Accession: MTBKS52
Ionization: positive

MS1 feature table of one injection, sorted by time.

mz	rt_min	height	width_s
726.697	16.07	1.1e1	4
632.613	16.07	4.3e1	21
660.638	16.07	3.5e1	3
563.525	16.07	3.4e1	8
140.995	16.07	3.3e1	4
688.669	16.07	2.7e1	15
718.700	16.07	2.0e1	6
639.174	16.07	1.1e1	3
466.448	16.07	9.4e0	5
548.513	16.08	4.1e1	4
553.543	16.08	3.3e1	7
647.633	16.08	2.5e1	10
631.592	16.08	2.3e1	3
455.456	16.08	5.1e0	5
526.534	16.09	3.6e1	4
603.558	16.09	2.5e1	10
637.629	16.09	2.5e1	5
558.489	16.09	1.8e1	5
675.667	16.09	1.6e1	5
470.460	16.09	1.3e1	5
636.636	16.10	4.3e1	5
112.517	16.10	2.8e1	4
617.567	16.10	2.0e1	7
215.132	16.10	1.8e1	4
142.991	16.10	9.9e0	3
724.674	16.10	8.1e0	4
163.993	16.10	7.0e0	5
534.501	16.11	3.7e1	12
660.649	16.11	3.2e1	3
113.970	16.11	1.8e1	9
101.012	16.11	1.4e1	7
170.098	16.11	1.3e1	4
595.596	16.12	3.5e1	14
638.661	16.12	3.5e1	4
633.597	16.12	2.9e1	7
520.478	16.12	2.3e1	4
145.963	16.12	2.1e1	5
716.188	16.12	9.1e0	5
223.992	16.13	3.4e1	8
656.601	16.13	3.2e1	4
546.497	16.13	2.8e1	5
102.132	16.13	2.7e1	25
619.613	16.13	2.5e1	4
339.344	16.13	1.9e1	6
683.620	16.13	1.1e1	7
102.128	16.13	2.7e1	5
498.496	16.13	2.7e1	9
241.890	16.13	2.1e1	11
714.680	16.13	1.9e1	5
550.529	16.14	4.5e1	3
666.671	16.14	2.8e1	4
103.961	16.14	2.6e1	4
690.680	16.14	2.4e1	8
629.554	16.14	1.8e1	5
523.504	16.14	1.4e1	5
531.458	16.14	1.0e1	4
630.602	16.15	3.3e1	6
607.588	16.15	2.9e1	4
621.608	16.15	2.7e1	10
927.257	16.15	2.0e1	7
100.013	16.15	1.4e1	5
138.975	16.15	1.3e1	3
391.293	16.15	1.0e1	3
286.908	16.15	1.0e1	3
229.141	16.16	1.3e1	6
114.020	16.16	6.1e0	3
652.673	16.17	3.4e1	13
577.551	16.17	3.1e1	18
496.486	16.17	2.8e1	16
539.529	16.17	2.4e1	8
631.596	16.17	2.0e1	4
570.595	16.17	2.0e1	6
528.547	16.17	1.7e1	5
667.697	16.17	1.5e1	6
414.289	16.17	7.1e0	5
598.611	16.18	2.5e1	5
284.923	16.18	1.7e1	7
612.665	16.18	1.6e1	5
813.212	16.18	6.1e0	4
605.585	16.18	3.4e1	7
510.504	16.18	3.1e1	6
111.519	16.18	2.7e1	5
609.601	16.18	2.5e1	3
579.578	16.18	2.4e1	4
511.506	16.18	2.0e1	3
140.964	16.18	1.4e1	8
149.026	16.18	1.4e1	4
243.893	16.19	3.4e1	12
672.637	16.19	2.8e1	10
698.666	16.19	1.7e1	7
542.449	16.19	1.0e1	4
560.514	16.20	3.5e1	10
140.997	16.20	2.7e1	6
112.517	16.20	1.8e1	5
689.696	16.20	1.2e1	4
100.014	16.20	1.2e1	11
470.482	16.20	9.1e0	6
675.653	16.21	2.4e1	3
705.706	16.21	1.5e1	5
147.935	16.21	7.1e0	4
715.680	16.22	1.0e1	4
729.714	16.22	6.1e0	8
584.611	16.23	2.7e1	4
602.564	16.24	3.5e1	9
663.644	16.24	2.8e1	8
623.626	16.24	2.7e1	6
589.552	16.24	2.3e1	5
683.623	16.24	1.3e1	5
568.586	16.24	4.3e1	5
595.593	16.24	2.9e1	5
559.483	16.24	1.4e1	4
576.545	16.25	4.3e1	8
662.658	16.25	3.5e1	8
157.089	16.25	1.2e1	9
614.559	16.26	2.5e1	12
600.555	16.26	2.5e1	7
535.501	16.26	1.9e1	6
561.531	16.26	1.8e1	4
714.687	16.26	1.8e1	7
112.520	16.26	1.7e1	4
716.690	16.26	1.6e1	4
241.891	16.26	1.3e1	6
142.998	16.26	8.1e0	5
563.532	16.27	2.2e1	7
927.227	16.27	1.1e1	3
716.182	16.27	9.1e0	5
143.963	16.28	3.8e1	17
508.481	16.28	2.4e1	4
186.989	16.28	1.6e1	4
558.485	16.28	1.4e1	5
696.632	16.29	1.5e1	7
149.030	16.29	1.3e1	5
648.645	16.29	4.2e1	10
540.555	16.29	3.3e1	5
567.557	16.29	2.3e1	5
676.680	16.29	2.3e1	3
639.160	16.29	7.1e0	6
660.643	16.30	3.5e1	4
630.598	16.30	3.3e1	4
551.537	16.30	2.2e1	8
665.672	16.30	1.9e1	4
544.479	16.30	1.8e1	4
105.959	16.30	1.7e1	5
598.540	16.30	1.3e1	3
393.299	16.30	1.0e1	8
728.679	16.30	9.7e0	3
602.570	16.31	3.6e1	3
593.591	16.31	3.2e1	5
559.496	16.31	1.6e1	6
518.474	16.31	1.2e1	3
673.647	16.31	1.1e1	3
670.615	16.32	2.0e1	7
170.098	16.32	1.4e1	13
638.649	16.33	3.1e1	3
549.528	16.33	1.9e1	4
413.276	16.33	1.9e1	7
433.234	16.33	1.0e1	6
488.405	16.33	9.1e0	4
582.600	16.34	4.0e1	6
605.577	16.34	2.5e1	9
688.664	16.34	2.4e1	9
149.026	16.34	1.0e1	4
596.613	16.35	4.3e1	10
648.640	16.35	3.8e1	3
139.988	16.35	3.6e1	5
666.683	16.35	3.1e1	5
567.567	16.35	3.0e1	10
111.522	16.35	2.4e1	6
186.989	16.35	1.8e1	3
236.174	16.35	1.0e1	9
142.102	16.35	8.1e0	3
100.097	16.35	6.9e0	9
624.640	16.35	4.1e1	6
548.518	16.35	3.7e1	13
646.626	16.35	3.7e1	15
607.600	16.35	3.1e1	6
574.523	16.35	2.9e1	8
522.505	16.35	2.9e1	11
273.163	16.35	2.5e1	5
656.618	16.35	2.0e1	5
715.205	16.35	1.6e1	5
514.519	16.35	1.2e1	5
456.448	16.35	9.1e0	4
536.518	16.36	3.5e1	3
619.596	16.36	2.4e1	5
558.510	16.36	1.4e1	5
494.464	16.36	1.3e1	3
509.488	16.36	1.2e1	6
503.437	16.36	1.0e1	4
105.962	16.36	9.1e0	4
581.582	16.37	2.8e1	3
652.667	16.37	2.4e1	6
722.740	16.37	1.1e1	5
571.613	16.37	7.1e0	4
628.579	16.38	2.3e1	5
228.196	16.38	1.1e1	6
660.632	16.39	3.2e1	4
593.594	16.39	2.8e1	4
406.334	16.39	1.9e1	6
511.502	16.39	1.7e1	7
520.478	16.39	1.7e1	5
654.621	16.39	1.2e1	3
141.961	16.40	4.5e1	8
554.552	16.40	4.3e1	4
579.560	16.40	3.1e1	4
662.649	16.40	2.8e1	4
553.551	16.40	2.5e1	9
678.682	16.40	2.3e1	7
559.513	16.40	9.7e0	6
774.801	16.40	8.1e0	4
562.530	16.40	3.6e1	11
602.565	16.40	3.5e1	3
534.499	16.40	2.7e1	4
597.623	16.40	1.9e1	8
443.337	16.40	1.7e1	4
501.410	16.40	5.2e0	3
537.515	16.41	2.1e1	3
691.685	16.41	1.9e1	6
243.889	16.41	1.8e1	14
650.641	16.42	3.7e1	3
648.634	16.42	3.3e1	5
111.524	16.42	2.3e1	8
453.781	16.42	1.9e1	6
669.622	16.42	1.1e1	4
544.495	16.42	1.0e1	3
489.397	16.42	8.2e0	5
524.522	16.43	3.8e1	18
565.564	16.43	2.0e1	3
625.638	16.43	1.5e1	4
527.543	16.43	1.5e1	5
359.239	16.43	1.1e1	4
515.532	16.43	6.1e0	4
538.532	16.44	4.1e1	5
139.992	16.44	3.8e1	8
630.598	16.44	3.1e1	5
510.508	16.44	3.1e1	13
718.714	16.44	1.9e1	8
700.675	16.44	1.8e1	4
105.957	16.44	1.8e1	4
149.023	16.44	1.7e1	5
505.446	16.44	1.3e1	5
471.464	16.44	1.1e1	4
171.148	16.44	1.0e1	6
536.517	16.45	3.8e1	5
658.619	16.45	3.5e1	6
664.665	16.45	3.1e1	7
650.661	16.45	3.1e1	2
572.517	16.45	2.2e1	5
684.647	16.45	1.9e1	12
217.112	16.45	1.6e1	7
113.017	16.45	1.0e1	10
508.495	16.46	2.3e1	5
645.623	16.46	1.7e1	5
699.672	16.46	1.2e1	7
470.461	16.46	9.1e0	3
103.959	16.46	3.3e1	30
593.570	16.46	3.2e1	5
609.607	16.46	2.7e1	12
539.533	16.46	1.7e1	4
611.184	16.47	4.4e1	7
525.515	16.47	3.1e1	4
535.484	16.47	1.7e1	4
186.983	16.47	1.2e1	6
530.459	16.47	1.2e1	15
506.465	16.47	1.1e1	3
636.631	16.48	4.2e1	18
576.549	16.48	4.1e1	7
581.586	16.48	3.5e1	3
521.490	16.48	1.3e1	7
554.563	16.49	3.7e1	11
550.532	16.49	3.7e1	5
182.196	16.49	2.5e1	4
702.673	16.49	2.1e1	7
589.554	16.49	2.0e1	7
639.221	16.49	1.2e1	5
540.553	16.50	3.5e1	6
497.485	16.50	1.0e1	4
544.453	16.50	1.0e1	6
552.546	16.51	4.3e1	19
562.531	16.51	4.1e1	4
588.547	16.51	3.1e1	22
339.344	16.51	1.8e1	4
105.957	16.51	1.6e1	5
545.469	16.51	1.6e1	5
171.154	16.51	1.4e1	4
170.098	16.51	9.6e0	2
607.605	16.51	2.7e1	4
498.501	16.51	2.2e1	7
573.515	16.51	1.5e1	8
504.457	16.51	1.0e1	4
652.685	16.52	2.4e1	6
324.330	16.52	1.6e1	3
927.249	16.52	1.4e1	5
673.640	16.52	1.4e1	3
670.651	16.52	1.4e1	6
624.630	16.53	3.4e1	6
612.193	16.53	2.3e1	4
700.656	16.53	2.1e1	3
626.198	16.53	1.4e1	5
590.559	16.54	4.0e1	3
644.614	16.54	2.5e1	6
607.592	16.54	2.2e1	7
129.994	16.54	1.0e1	5
648.633	16.55	3.9e1	5
642.578	16.55	2.2e1	4
586.521	16.55	2.0e1	6
539.540	16.55	1.9e1	4
575.522	16.55	1.7e1	7
740.711	16.55	1.2e1	4
710.664	16.55	9.6e0	4
568.575	16.56	4.5e1	11
596.606	16.56	4.1e1	5
604.584	16.56	3.9e1	7
534.504	16.56	2.8e1	5
672.640	16.56	2.6e1	6
510.498	16.56	2.3e1	6
170.098	16.56	1.7e1	3
182.963	16.56	1.3e1	9
468.465	16.56	1.1e1	9
338.350	16.57	4.6e1	13
602.560	16.57	2.6e1	4
140.998	16.57	2.4e1	9
742.718	16.57	1.0e1	5
566.563	16.57	3.9e1	9
273.174	16.57	3.3e1	4
537.522	16.57	2.5e1	7
553.554	16.57	2.4e1	6
690.682	16.57	2.1e1	5
102.077	16.57	1.8e1	3
145.958	16.57	1.1e1	5
630.589	16.58	3.1e1	6
605.595	16.58	2.5e1	3
658.632	16.58	2.4e1	4
147.938	16.58	1.1e1	4
590.570	16.59	3.7e1	8
591.563	16.59	2.3e1	8
718.730	16.59	1.5e1	9
484.495	16.59	1.3e1	4
136.021	16.59	1.0e1	4
491.439	16.59	6.3e0	3
582.597	16.60	3.7e1	6
662.664	16.60	3.4e1	7
646.627	16.60	3.3e1	6
487.373	16.60	1.9e1	4
492.457	16.60	1.3e1	7
544.484	16.60	1.1e1	5
110.020	16.60	9.1e0	4
576.549	16.61	3.6e1	4
186.988	16.61	1.3e1	4
105.962	16.61	1.3e1	4
518.465	16.61	1.2e1	15
124.085	16.61	9.0e0	2
551.533	16.62	2.4e1	5
508.495	16.62	1.8e1	4
612.179	16.62	1.3e1	3
578.559	16.62	4.3e1	7
634.615	16.62	3.9e1	4
510.492	16.62	2.4e1	4
662.647	16.62	2.4e1	6
647.622	16.62	2.0e1	4
684.634	16.62	2.0e1	5
629.569	16.62	1.5e1	5
597.622	16.62	1.5e1	5
618.596	16.63	3.2e1	4
616.585	16.63	3.0e1	6
650.644	16.63	2.9e1	3
567.554	16.63	2.1e1	3
139.993	16.63	2.0e1	6
688.669	16.63	2.0e1	4
217.113	16.63	1.7e1	5
555.580	16.63	1.6e1	4
630.602	16.64	2.1e1	5
280.163	16.65	1.2e1	5
124.090	16.65	1.1e1	6
102.131	16.66	4.0e1	30
538.528	16.66	3.7e1	5
415.284	16.66	3.4e1	6
638.659	16.66	2.6e1	4
509.488	16.66	1.4e1	5
265.966	16.66	1.2e1	3
250.180	16.66	1.1e1	7
634.633	16.67	4.2e1	15
636.634	16.67	3.4e1	4
648.635	16.67	2.9e1	6
422.340	16.67	2.0e1	5
645.624	16.67	1.6e1	9
506.471	16.67	1.0e1	5
783.562	16.68	4.1e1	3
182.194	16.68	3.5e1	5
619.604	16.68	2.5e1	5
579.565	16.68	2.5e1	6
526.526	16.68	2.4e1	6
583.583	16.68	1.8e1	6
149.932	16.68	8.1e0	4
622.619	16.68	4.3e1	10
644.604	16.68	2.7e1	4
715.199	16.68	1.2e1	6
653.554	16.68	5.1e0	4
576.558	16.69	3.5e1	6
660.639	16.69	3.0e1	11
